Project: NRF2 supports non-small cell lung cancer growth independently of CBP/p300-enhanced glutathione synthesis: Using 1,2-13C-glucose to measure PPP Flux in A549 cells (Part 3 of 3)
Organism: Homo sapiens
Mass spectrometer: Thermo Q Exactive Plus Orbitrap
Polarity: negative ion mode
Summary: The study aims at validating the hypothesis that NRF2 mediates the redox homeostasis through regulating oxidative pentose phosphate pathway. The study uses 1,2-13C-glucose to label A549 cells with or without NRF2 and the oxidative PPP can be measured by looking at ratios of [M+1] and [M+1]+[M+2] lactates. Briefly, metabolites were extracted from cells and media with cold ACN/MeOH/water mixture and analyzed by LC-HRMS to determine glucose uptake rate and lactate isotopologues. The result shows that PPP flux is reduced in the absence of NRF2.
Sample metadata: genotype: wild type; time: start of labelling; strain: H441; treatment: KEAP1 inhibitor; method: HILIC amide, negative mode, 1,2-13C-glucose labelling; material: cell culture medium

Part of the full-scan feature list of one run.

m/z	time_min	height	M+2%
288.909	3.37	1.2e5	-
190.883	3.37	1.1e5	-
216.899	3.37	7.3e4	-
148.906	3.37	1.1e5	-
141.023	3.37	7.5e4	-
121.040	3.38	5.3e5	-
95.979	3.38	8.2e4	-
425.124	3.39	1.5e5	-
170.990	3.39	1.0e5	-
330.032	3.39	3.2e5	-
249.099	3.39	2.0e5	-
60.031	3.39	1.8e5	-
129.018	3.39	1.4e5	-
149.944	3.39	1.0e5	-
116.971	3.39	9.9e4	-
292.892	3.39	9.5e4	-
354.086	3.39	7.6e4	-
135.970	3.39	5.8e5	-
200.023	3.39	1.0e5	-
100.003	3.39	1.0e5	-
369.097	3.39	1.0e5	-
192.883	3.39	9.1e4	-
295.920	3.39	8.5e4	-
183.102	3.39	8.2e4	-
187.097	3.40	6.3e5	-
121.028	3.40	5.5e5	-
278.001	3.40	5.1e5	-
398.124	3.40	2.0e5	-
391.909	3.40	1.4e5	-
310.902	3.40	1.3e5	-
355.978	3.40	1.1e5	-
116.968	3.40	8.4e4	-
157.993	3.40	7.3e4	-
117.928	3.40	1.1e6	-
195.905	3.40	5.5e5	-
192.911	3.40	1.9e5	-
196.903	3.40	1.5e5	-
311.039	3.40	1.1e5	-
221.030	3.40	1.1e5	-
328.071	3.40	1.0e5	-
434.071	3.40	7.4e4	-
98.023	3.41	6.2e5	-
68.013	3.41	5.2e5	-
106.040	3.41	4.3e5	-
75.007	3.41	4.3e5	-
92.024	3.41	1.6e5	-
116.034	3.41	1.3e5	-
122.035	3.41	1.2e5	-
102.018	3.41	1.2e5	-
181.047	3.41	7.4e4	-
187.009	3.42	1.2e5	-
312.023	3.42	1.1e5	-
311.296	3.42	1.0e5	-
121.040	3.42	7.6e5	-
123.901	3.42	6.6e5	-
125.899	3.42	2.1e5	-
159.938	3.42	1.9e5	-
141.010	3.42	1.2e5	-
315.928	3.42	1.2e5	-
157.005	3.42	1.1e5	-
314.980	3.42	7.7e4	-
248.986	3.43	2.5e5	-
327.087	3.43	1.1e5	-
124.983	3.43	9.6e4	-
127.896	3.43	9.4e4	-
203.990	3.43	8.6e4	-
122.032	3.43	8.0e4	-
309.280	3.43	7.6e4	-
117.927	3.43	1.0e6	-
236.953	3.43	6.6e5	-
272.883	3.43	6.5e5	-
311.020	3.43	5.4e5	-
433.068	3.43	3.3e5	-
314.930	3.43	2.4e5	-
216.030	3.43	2.2e5	-
203.022	3.43	1.9e5	-
273.883	3.43	1.6e5	-
132.922	3.43	1.5e5	-
247.990	3.43	1.3e5	-
126.904	3.43	1.2e5	-
156.944	3.43	1.1e5	-
141.069	3.43	1.1e5	-
257.015	3.43	1.0e5	-
96.968	3.43	9.8e4	-
408.068	3.43	9.3e4	-
274.881	3.43	7.9e4	-
233.978	3.43	7.7e4	-
121.943	3.43	7.1e4	-
220.995	3.44	3.2e5	-
148.043	3.44	2.9e5	-
147.946	3.44	1.8e5	-
63.991	3.44	1.5e5	-
169.992	3.44	1.2e5	-
141.021	3.44	1.1e5	-
134.864	3.44	9.9e4	-
218.999	3.44	9.7e4	-
237.950	3.44	1.7e5	-
432.084	3.44	1.3e5	-
141.010	3.44	1.2e5	-
169.874	3.44	1.1e5	-
218.006	3.45	9.3e5	-
112.984	3.45	4.8e5	-
169.877	3.45	3.6e5	-
248.987	3.45	2.5e5	-
248.846	3.45	1.9e5	-
347.044	3.45	1.1e5	-
350.861	3.45	1.1e5	-
148.969	3.45	9.1e4	-
103.039	3.45	1.2e5	-
103.955	3.45	7.3e4	-
134.046	3.46	2.8e5	-
155.946	3.46	8.7e4	-
130.086	3.46	8.3e5	-
124.006	3.46	4.7e5	-
232.924	3.46	4.6e5	-
129.055	3.46	3.9e5	-
155.107	3.47	7.5e4	-
292.946	3.47	1.9e5	-
270.926	3.47	7.5e4	-
128.009	3.47	7.4e4	-
91.029	3.47	5.4e5	-
118.029	3.48	2.4e5	-
284.990	3.48	2.2e5	-
374.992	3.48	3.4e5	-
249.103	3.48	1.2e5	-
141.071	3.48	1.1e5	-
128.004	3.48	7.7e4	-
106.040	3.49	4.7e5	-
125.899	3.49	1.9e5	-
141.021	3.49	1.3e5	-
141.068	3.50	7.6e4	-
246.062	3.53	1.7e5	-
298.142	3.53	1.5e5	-
383.881	3.53	1.5e5	-
221.070	3.53	9.0e4	-
199.987	3.53	8.5e4	-
224.073	3.53	2.2e5	-
339.904	3.53	1.8e5	-
248.985	3.53	1.6e5	-
395.049	3.53	9.8e4	-
248.089	3.53	9.5e4	-
117.048	3.53	9.3e4	-
217.106	3.53	7.2e4	-
181.070	3.54	3.2e5	-
381.882	3.54	1.7e5	-
239.077	3.54	1.2e5	-
209.004	3.54	9.9e4	-
123.901	3.54	4.9e5	-
125.899	3.54	2.1e5	-
141.070	3.54	1.3e5	-
267.233	3.54	7.6e4	-
257.079	3.54	7.2e4	-
220.039	3.55	1.4e5	-
141.010	3.55	1.4e5	-
271.095	3.55	1.1e5	-
434.932	3.55	7.7e4	-
87.007	3.55	3.1e5	-
62.984	3.55	8.4e4	-
215.032	3.56	6.1e5	-
106.040	3.56	2.2e5	-
120.037	3.56	2.1e5	-
225.186	3.56	8.3e4	-
291.008	3.56	7.1e4	-
179.037	3.56	8.5e5	-
202.025	3.56	1.4e5	-
72.016	3.56	1.3e5	-
116.042	3.56	1.2e5	-
242.052	3.57	6.3e5	-
121.041	3.57	5.1e5	-
224.068	3.57	4.0e5	-
133.041	3.57	3.7e5	-
227.068	3.57	3.0e5	-
371.119	3.57	2.5e5	-
97.019	3.57	2.0e5	-
114.027	3.57	1.7e5	-
87.035	3.57	1.4e5	-
105.018	3.57	1.3e5	-
296.126	3.57	8.9e4	-
370.123	3.57	7.9e4	-
101.023	3.57	1.0e6	-
71.013	3.57	9.5e5	-
113.023	3.57	2.6e5	-
86.032	3.57	2.5e5	-
132.037	3.57	1.8e5	-
151.051	3.57	1.8e5	-
161.045	3.57	1.6e5	-
143.034	3.57	1.4e5	-
255.063	3.57	9.8e4	-
73.019	3.58	9.2e5	-
179.055	3.58	7.9e5	9
114.055	3.58	6.7e5	-
103.030	3.58	5.6e5	-
280.988	3.58	2.2e5	-
150.048	3.58	2.1e5	-
72.992	3.58	2.0e5	-
240.100	3.58	1.8e5	-
127.030	3.58	1.8e5	-
93.048	3.58	1.1e5	-
92.042	3.58	1.1e5	-
323.087	3.58	9.1e4	-
126.055	3.58	9.0e4	-
149.045	3.58	7.7e4	-
255.196	3.58	7.3e4	-
354.086	3.58	7.0e4	-
223.020	3.58	5.3e5	-
248.846	3.58	1.4e5	-
155.070	3.58	7.7e4	-
186.099	3.58	8.6e5	-
222.076	3.58	8.3e5	-
337.906	3.58	3.9e5	-
140.962	3.58	1.5e5	-
300.996	3.58	9.5e4	-
293.176	3.58	9.4e4	-
269.212	3.58	7.6e4	-
124.065	3.59	2.7e5	-
246.121	3.59	2.3e5	-
185.093	3.59	1.5e5	-
297.280	3.59	9.9e4	-
167.082	3.59	9.2e4	-
249.096	3.59	9.3e5	-
60.001	3.59	1.5e5	-
223.073	3.59	1.4e5	-
117.048	3.59	1.4e5	-
116.933	3.60	2.0e5	-
60.019	3.60	2.7e5	-
141.022	3.61	1.8e5	-
366.994	3.61	9.9e4	-
248.986	3.62	1.7e5	-
355.978	3.62	9.3e4	-
201.535	3.62	2.6e5	-
179.037	3.63	9.5e5	-
310.902	3.63	1.1e5	-
404.078	3.63	1.7e5	-
141.010	3.63	1.6e5	-
286.912	3.63	1.1e5	-
141.023	3.63	7.4e4	-
313.931	3.64	4.7e5	-
171.065	3.64	3.9e5	-
391.909	3.64	8.2e4	-
173.081	3.64	1.7e5	-
125.899	3.65	1.8e5	-
91.029	3.65	5.9e5	-
342.062	3.65	3.2e5	-
210.931	3.65	2.1e5	-
292.946	3.65	1.8e5	-
141.070	3.65	1.7e5	-
249.100	3.65	1.4e5	-
179.539	3.65	8.1e4	-
359.015	3.66	1.1e5	-
125.899	3.66	1.6e5	-
116.971	3.66	1.2e5	-
148.969	3.66	9.9e4	-
123.901	3.67	4.9e5	-
60.019	3.67	2.1e5	-
61.019	3.68	1.6e5	-
146.907	3.68	1.6e5	-
141.010	3.68	1.5e5	-
232.979	3.69	6.7e5	-
140.961	3.69	1.7e5	-
248.845	3.69	1.3e5	-
254.961	3.69	1.3e5	-
121.040	3.69	8.7e4	-
122.024	3.69	7.9e4	-
125.899	3.69	1.3e5	-
106.040	3.70	1.5e5	-
141.072	3.70	1.0e5	-
60.031	3.70	8.0e4	-
249.104	3.70	8.0e4	-
284.056	3.70	1.3e5	-
119.946	3.70	1.2e5	-
76.969	3.70	7.2e4	-
129.055	3.71	4.0e5	-
116.933	3.71	2.1e5	-
141.011	3.71	1.5e5	-
363.057	3.71	9.6e4	-
355.065	3.72	9.5e4	-
448.079	3.72	8.0e4	-
102.055	3.72	9.3e4	-
233.978	3.72	8.9e4	-
292.892	3.72	7.6e4	-
415.076	3.73	9.3e4	-
141.069	3.73	1.6e5	-
125.899	3.74	1.4e5	-
248.985	3.74	1.3e5	-
463.012	3.75	1.3e5	-
122.023	3.75	7.3e4	-
173.045	3.75	5.8e5	-
116.971	3.75	9.1e4	-
418.057	3.76	7.8e4	-
188.056	3.76	2.5e5	-
106.040	3.76	2.3e5	-
61.989	3.76	1.0e5	-
82.040	3.76	7.0e4	-
248.846	3.77	1.3e5	-
154.946	3.77	6.2e5	-
173.957	3.77	4.5e5	-
300.010	3.77	1.1e5	-
155.946	3.77	8.2e4	-
314.930	3.78	1.6e5	-
125.899	3.78	1.6e5	-
141.021	3.78	1.5e5	-
248.986	3.78	1.5e5	-
283.028	3.78	1.1e5	-
233.924	3.78	9.5e4	-
115.039	3.79	5.8e5	-
187.061	3.79	1.1e5	-
61.985	3.79	1.0e5	-
237.951	3.79	8.2e4	-
117.018	3.80	1.0e6	-
125.899	3.80	1.5e5	-
305.023	3.81	2.7e5	-
143.990	3.81	2.0e5	-
141.010	3.81	1.6e5	-
62.003	3.81	1.3e5	-
249.100	3.81	1.3e5	-
141.070	3.81	1.6e5	-
387.026	3.81	1.2e5	-
116.933	3.82	2.0e5	-
456.996	3.82	1.2e5	-
381.009	3.82	3.1e5	-
125.899	3.83	1.6e5	-
140.962	3.83	1.5e5	-
344.049	3.83	9.9e5	-
145.050	3.84	6.9e5	-
420.073	3.84	1.7e5	-
223.038	3.84	6.4e5	-
141.011	3.84	1.6e5	-
299.056	3.85	1.8e5	-
201.996	3.85	1.7e5	-
345.051	3.85	1.3e5	-
214.987	3.85	7.9e4	-
61.972	3.85	8.2e4	-
216.944	3.85	8.1e4	-
199.022	3.85	7.6e4	-
99.007	3.86	4.7e5	-
130.991	3.86	1.4e5	-
141.070	3.86	1.4e5	-
290.985	3.86	7.6e4	-
115.003	3.86	2.1e5	-
380.105	3.87	2.4e5	-
301.077	3.87	1.0e6	-
433.205	3.87	8.3e5	-
455.188	3.87	5.3e5	-
154.098	3.87	5.1e5	-
172.108	3.87	3.8e5	-
161.045	3.87	2.6e5	-
432.111	3.87	1.6e5	-
163.051	3.87	1.2e5	-
484.143	3.87	1.0e5	-
538.094	3.87	9.7e4	-
537.191	3.87	9.1e4	-
136.891	3.87	7.8e4	-
496.161	3.87	7.1e4	-
279.095	3.88	9.9e5	-
316.024	3.88	8.3e5	-
390.064	3.88	5.3e5	-
198.088	3.88	5.0e5	-
217.096	3.88	4.9e5	-
374.088	3.88	4.1e5	-
456.091	3.88	1.9e5	-
208.028	3.88	1.6e5	-
141.010	3.88	1.2e5	-
402.101	3.88	9.4e4	-
531.174	3.88	7.9e4	-
144.066	3.88	7.4e4	-
310.036	3.88	6.2e5	-
238.081	3.88	2.1e5	-
462.108	3.88	1.1e5	-
127.050	3.88	8.8e4	-
398.124	3.89	3.0e5	-
302.080	3.89	1.2e5	-
159.029	3.89	1.1e5	-
131.034	3.89	4.5e5	-
103.002	3.89	3.7e5	-
425.124	3.89	2.3e5	-
134.894	3.89	2.1e5	-
348.042	3.89	1.8e5	-
369.097	3.89	7.7e4	-
380.159	3.90	3.9e5	-
302.055	3.90	1.6e5	-
248.986	3.90	1.5e5	-
247.990	3.90	1.2e5	-
327.087	3.90	9.2e4	-
211.170	3.90	8.1e4	-
241.050	3.90	7.8e4	-
354.086	3.90	7.2e4	-
285.040	3.90	1.0e6	-
433.068	3.90	8.0e5	-
272.883	3.90	4.4e5	-
88.039	3.90	3.5e5	-
330.032	3.90	3.5e5	-
435.084	3.90	1.7e5	-
208.032	3.90	1.3e5	-
141.010	3.90	1.2e5	-
121.040	3.91	1.0e5	-
95.980	3.91	7.7e4	-
201.043	3.92	7.8e4	-
127.000	3.92	9.4e5	-
116.971	3.92	1.2e5	-
217.038	3.92	1.1e5	-
